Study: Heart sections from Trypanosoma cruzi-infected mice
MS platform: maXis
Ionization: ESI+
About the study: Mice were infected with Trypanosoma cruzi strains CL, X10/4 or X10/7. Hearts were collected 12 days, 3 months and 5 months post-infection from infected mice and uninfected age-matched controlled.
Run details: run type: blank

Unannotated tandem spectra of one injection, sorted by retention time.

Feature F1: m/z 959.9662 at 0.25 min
- strong, above 20% of base peak: 959.9742
- medium, 5-20%: 90.9755,92.9868,158.9623,227.9558,230.9282,245.9366,339.9364,350.9755,424.8938,456.8337,459.8206,487.3022,520.8150,533.7716,664.2930,667.5182,730.9138,796.7587,805.9533,862.6473,922.0219,922.9955,932.5792,958.0084
- weak, below 5%: 254.9755,265.9460,300.8843,375.2029,464.8504,615.8165,667.6575,676.7245,710.7201,785.5861,836.7374

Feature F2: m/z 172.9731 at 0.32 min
- strong, above 20% of base peak: 84.9617,120.9859
- medium, 5-20%: 74.9558,78.9559,97.9732,110.0236,118.9401,122.9793,128.9353,128.9547,131.9783,138.9689,141.9638,142.9902,152.9449,156.9615
- weak, below 5%: 109.0669

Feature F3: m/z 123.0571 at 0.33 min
- strong, above 20% of base peak: 80.0514,96.0448,123.0573
- medium, 5-20%: 78.0349,96.9956
- weak, below 5%: 79.0456,92.9929,105.0736

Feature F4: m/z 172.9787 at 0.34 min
- strong, above 20% of base peak: 84.9614,119.9545,154.9666
- medium, 5-20%: 74.9528,78.9988,84.0792,90.9491,91.0567,97.0090,97.9703,99.0057,102.9777,107.9527,109.1015,115.9698,120.9805,128.9554,131.9530,131.9759,136.9314,136.9542,154.9350,156.9625
- weak, below 5%: 159.9719

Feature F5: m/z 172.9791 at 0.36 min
- strong, above 20% of base peak: 84.9622,90.9481,128.9521
- medium, 5-20%: 74.9538,89.9435,99.0498,100.9332,102.9735,107.9679,118.9474,128.9837,131.9799,146.9640
- weak, below 5%: 115.9740

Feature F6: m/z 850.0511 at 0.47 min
- strong, above 20% of base peak: 245.9388,675.9830,807.9993
- medium, 5-20%: 155.0016,299.9252,319.9435,403.9590,471.9630,503.9535,543.9647,563.9789,564.9575,655.9708,808.9999,850.0551
- weak, below 5%: 125.9956,190.9788,210.9584,240.9737,246.8255,254.9690,264.9391,266.9213,268.9254,285.9852,318.9341,398.8819,409.9029,451.9565,492.8053,523.9489,529.0004,572.9013,583.9674,676.9662,694.0067

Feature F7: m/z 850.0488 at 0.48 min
- strong, above 20% of base peak: 245.9408,808.0034,808.9918
- medium, 5-20%: 92.0373,210.9205,230.9248,246.9165,254.9805,299.9268,317.9370,359.9438,391.9385,431.9513,541.9447,543.9649,563.9621,583.9636,675.9813,807.8973,810.0045,850.0596
- weak, below 5%: 91.0335,243.9392,248.9252,258.9716,319.9315,320.9086,374.9805,388.9758,411.9378,429.9543,460.9836,480.0035,676.0277,676.9883,808.0901

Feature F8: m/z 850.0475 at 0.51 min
- strong, above 20% of base peak: 808.0046
- medium, 5-20%: 92.0314,154.9957,181.9653,230.9271,245.9376,249.9032,299.9250,328.9731,369.9368,431.9496,471.9578,543.9694,563.9679,675.9867,693.9912,809.0038,850.0522
- weak, below 5%: 151.9983,175.9888,183.9565,190.9624,208.9748,236.9586,245.9123,246.9278,247.9324,253.9557,267.9946,288.9395,317.9375,348.9711,375.9641,422.7926,451.9641,695.9833

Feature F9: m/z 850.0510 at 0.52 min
- strong, above 20% of base peak: 675.9866,807.9988
- medium, 5-20%: 175.9863,245.9362,246.9222,256.9807,319.9308,451.9679,460.9820,471.9488,543.9543,563.9683,693.9900,809.0020,850.0415
- weak, below 5%: 95.0150,141.0304,154.9991,166.0299,187.9466,228.9336,228.9622,247.9316,247.9626,250.9098,254.9806,296.9449,305.9810,307.9786,339.8999,470.0618,561.9630,567.0507,586.9283,590.4196,669.0940

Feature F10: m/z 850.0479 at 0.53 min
- strong, above 20% of base peak: 807.9987,809.0016
- medium, 5-20%: 137.9893,151.0076,236.9653,243.9447,245.9389,247.9324,248.9182,254.9673,266.9262,299.9277,317.9357,319.9320,342.9291,359.9492,431.9461,451.9500,563.9748,675.9818,676.9906,850.0425
- weak, below 5%: 92.0006,153.0220,173.9945,182.9709,187.9624,233.9790,258.9631,263.9514,278.9658,307.9451,318.9633,357.9466,583.9760,695.9980

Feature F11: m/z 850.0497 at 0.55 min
- strong, above 20% of base peak: 245.9348,808.0005
- medium, 5-20%: 153.0053,167.0309,175.9885,180.9782,243.9398,246.9182,247.9330,248.9157,292.9312,359.9483,391.9323,451.9504,563.9623,655.9720,675.9804,809.0186,850.0463
- weak, below 5%: 183.9490,212.9189,233.9865,239.9964,243.8652,254.9677,266.9372,319.9344,323.9367,332.9841,348.9709,379.9594,411.0086,676.9899,678.0087,693.9803,808.1273

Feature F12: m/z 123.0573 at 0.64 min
- strong, above 20% of base peak: 80.0516,123.0577
- medium, 5-20%: 78.0357,96.0449
- weak, below 5%: 77.0413,78.9989,107.0881

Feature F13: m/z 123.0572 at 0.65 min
- strong, above 20% of base peak: 80.0516,123.0582
- medium, 5-20%: 78.0350,96.0454,108.0594

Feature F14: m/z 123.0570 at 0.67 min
- strong, above 20% of base peak: 80.0516,123.0577
- medium, 5-20%: 78.0365,96.0445,99.0051

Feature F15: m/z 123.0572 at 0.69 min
- strong, above 20% of base peak: 80.0517,123.0588
- medium, 5-20%: 78.0353,80.0312,96.0479
- weak, below 5%: 79.0381,79.0459,102.9800

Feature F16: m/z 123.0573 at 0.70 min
- strong, above 20% of base peak: 80.0514,96.0464,123.0569
- medium, 5-20%: 78.0362
- weak, below 5%: 114.8407

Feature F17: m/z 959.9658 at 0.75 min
- strong, above 20% of base peak: 922.0338,957.9891,959.9648
- medium, 5-20%: 75.0027,232.9160,249.9029,313.9437,335.9174,353.1723,356.9253,362.9309,389.3537,407.1613,417.9964,420.3526,446.4983,447.9430,449.9043,469.3465,475.3210,475.5291,490.9125,552.9029,571.9761,579.9256,579.9717,601.9370,629.7038,677.0682,681.9026,716.8382,747.8202,790.9847,825.9783,902.9951,957.8693

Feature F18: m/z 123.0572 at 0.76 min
- strong, above 20% of base peak: 80.0523,123.0578
- medium, 5-20%: 79.0562,96.0481
- weak, below 5%: 78.0378,78.9821,95.0544

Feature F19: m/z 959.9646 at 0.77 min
- strong, above 20% of base peak: 957.9963,959.9675
- medium, 5-20%: 216.9523,234.9235,247.9284,339.9488,360.9266,366.4041,486.9013,545.1021,568.2747,605.7153,664.5768,680.1138,691.9426,711.9687,723.6093,742.7659,778.6526,815.0333,825.9556,935.5076,940.9949,941.4941
- weak, below 5%: 488.9291,546.9717,644.9587,957.1537,957.8923

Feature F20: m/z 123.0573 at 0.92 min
- strong, above 20% of base peak: 80.0517,96.0444,123.0559
- medium, 5-20%: 79.0423,94.0738,105.0699,106.0261
- weak, below 5%: 78.0352

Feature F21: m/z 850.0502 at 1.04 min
- strong, above 20% of base peak: 675.9824,808.0005
- medium, 5-20%: 175.9872,232.9217,233.9803,245.9368,246.9233,317.9464,431.9467,453.8209,543.9549,694.0031,809.0074,850.0474
- weak, below 5%: 79.9908,90.0138,129.9885,180.9782,203.9616,205.9827,253.9947,254.9696,266.9154,299.9316,321.9328,327.1889,328.9675,339.9389,370.8338,412.9194,413.9438,561.9376,562.9144,583.9728,655.9843,809.7925

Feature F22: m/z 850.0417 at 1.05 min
- strong, above 20% of base peak: 245.9422,675.9899,808.0015,808.9849
- medium, 5-20%: 95.0120,149.9485,194.9738,246.9194,248.9200,254.9734,266.9369,299.9307,317.9424,319.9301,325.9461,327.9846,340.9197,359.9480,367.9898,376.8491,388.9919,409.9559,543.9590,563.7568,566.9536,582.6558,583.9717,596.8048,604.9492,655.9766,694.0003,696.0099,697.0308,810.0182,813.6137,850.0344

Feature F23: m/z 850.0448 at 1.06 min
- strong, above 20% of base peak: 245.9390,807.9972,809.0016
- medium, 5-20%: 95.0123,106.9699,152.9990,173.9955,183.9512,210.9200,243.9450,244.9179,245.0061,246.9225,248.9187,254.9700,265.0159,274.9926,299.9332,319.9366,332.9959,337.9506,339.9365,451.9480,563.9570,675.9839,693.9901,850.0414
- weak, below 5%: 92.0368,111.9803,153.9846,247.9390,428.9490,454.9482,503.9874,676.9976,695.9818

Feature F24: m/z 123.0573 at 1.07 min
- strong, above 20% of base peak: 80.0521,123.0575
- medium, 5-20%: 78.0363,96.0442,105.0502

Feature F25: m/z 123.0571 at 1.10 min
- strong, above 20% of base peak: 80.0514,123.0572
- medium, 5-20%: 78.0389,96.0491,106.0300
- weak, below 5%: 79.0422,83.0460,83.0714,96.9996

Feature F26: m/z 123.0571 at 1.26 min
- strong, above 20% of base peak: 80.0526,123.0586
- medium, 5-20%: 78.0371,96.0464
- weak, below 5%: 88.9959,91.0566,105.0466,106.0312

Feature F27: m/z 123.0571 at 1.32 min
- strong, above 20% of base peak: 80.0515,96.0475,123.0564
- medium, 5-20%: 78.0331,93.0730,106.0319,108.0565
- weak, below 5%: 80.9955

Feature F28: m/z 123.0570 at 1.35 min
- strong, above 20% of base peak: 80.0515,123.0561
- medium, 5-20%: 78.0377,96.0450,106.0298
- weak, below 5%: 99.0026,105.0487

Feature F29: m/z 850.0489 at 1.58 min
- strong, above 20% of base peak: 808.0042,809.0032
- medium, 5-20%: 129.9920,139.9908,175.9972,187.9421,234.9635,245.9405,247.9332,254.9746,260.9623,272.9798,279.9530,299.9208,319.9380,324.9221,328.9642,337.9433,431.9506,453.9664,500.0208,543.9551,563.9609,566.9567,582.2078,583.9685,635.9664,675.9893,693.9822,808.1885
- weak, below 5%: 232.9223,271.9317,359.9464,431.7353,451.9627,524.9622

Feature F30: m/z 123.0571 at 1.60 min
- strong, above 20% of base peak: 80.0514,123.0576
- medium, 5-20%: 78.0356,96.0476,97.0194,105.0697
- weak, below 5%: 95.0551,99.0043,106.0298

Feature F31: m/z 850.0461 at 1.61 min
- strong, above 20% of base peak: 245.9413,675.9860,808.0001
- medium, 5-20%: 92.0332,161.0326,166.9568,171.9972,175.9907,177.9903,236.9653,243.9380,248.9259,337.9394,357.9235,381.8293,429.9483,514.8644,543.9615,563.9561,693.9861,696.0042,808.9984
- weak, below 5%: 95.0126,182.9729,210.9108,247.9299,249.9411,281.8835,331.2108,391.8558,431.9630,493.8307,537.8857,583.9681,677.0999,810.0161

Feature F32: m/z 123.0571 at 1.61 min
- strong, above 20% of base peak: 80.0523,96.0476,123.0573
- medium, 5-20%: 84.0564,117.0130
- weak, below 5%: 79.0424,106.0273

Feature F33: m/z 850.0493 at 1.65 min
- strong, above 20% of base peak: 245.9410,807.9969
- medium, 5-20%: 95.0113,175.9898,236.9627,246.9211,291.9336,299.9307,543.9570,675.9757,809.0147,850.0485
- weak, below 5%: 75.0049,99.9955,183.9535,191.9886,237.9707,238.9653,248.9148,250.9168,252.9814,264.9402,266.9075,331.2089,339.9422,412.9748,428.0028,429.9682,450.9410,451.9208,544.9911,563.9528,655.9772,677.0029,789.9767

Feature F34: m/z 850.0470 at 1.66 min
- strong, above 20% of base peak: 808.0010
- medium, 5-20%: 173.0092,243.9431,245.9330,248.9122,431.9505,432.9403,451.9707,635.9772,675.9738,809.0055,850.0521
- weak, below 5%: 90.9990,175.9910,185.9504,199.9724,234.9695,241.9509,247.9390,275.9725,276.9727,296.9181,319.9277,328.0172,330.9542,339.9478,357.9468,389.9872,411.9357,441.9925,448.7080,471.9728,523.9598,543.9698,716.3680,809.7076

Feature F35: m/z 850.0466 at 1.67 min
- strong, above 20% of base peak: 245.9367,675.9755,808.0023,808.9944
- medium, 5-20%: 95.0061,106.9677,167.9567,171.9948,175.9947,180.9772,192.9479,232.9203,238.0902,243.9368,262.9379,264.9379,294.9033,319.9307,359.9042,391.9411,392.9435,431.9533,439.8596,451.9579,454.9499,455.9253,470.9608,478.0233,483.9403,523.9587,563.9605,635.9880,655.9765,693.9744,809.9913,850.0419

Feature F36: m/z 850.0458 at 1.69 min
- strong, above 20% of base peak: 675.9849,808.0005,809.0080
- medium, 5-20%: 92.0335,203.9603,243.9383,245.9412,246.9223,265.9431,317.9352,319.9338,392.9439,425.9683,434.9639,451.9516,523.9634,524.6595,676.9916,850.0461
- weak, below 5%: 142.0252,212.9091,265.9121,280.9600,329.9796,337.9469,367.9909,369.9329,431.9594,460.9738,471.9650,542.8695,544.9264,554.9464,611.4482,808.4882,808.5672

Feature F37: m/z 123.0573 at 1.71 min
- strong, above 20% of base peak: 80.0526,123.0575
- medium, 5-20%: 78.0374,81.0554,96.0486,105.0733,106.0290
- weak, below 5%: 82.0819

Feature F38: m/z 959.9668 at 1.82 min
- strong, above 20% of base peak: 957.9834,959.9622
- medium, 5-20%: 123.0099,144.0051,171.0744,172.0136,182.9783,248.9165,265.9563,313.9025,335.9212,359.9511,360.7867,396.3750,433.9526,438.9260,457.9893,481.8603,557.6146,565.9637,567.7276,583.2488,587.0094,587.7360,601.9317,605.7231,614.6567,616.7586,622.7027,667.9921,707.4791,711.6327,742.2084,825.9497,898.6429,922.0048

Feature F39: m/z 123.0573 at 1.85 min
- strong, above 20% of base peak: 80.0512,123.0572
- medium, 5-20%: 78.0380,96.0478

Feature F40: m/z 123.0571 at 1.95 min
- strong, above 20% of base peak: 78.0350,80.0517,96.0460,123.0563
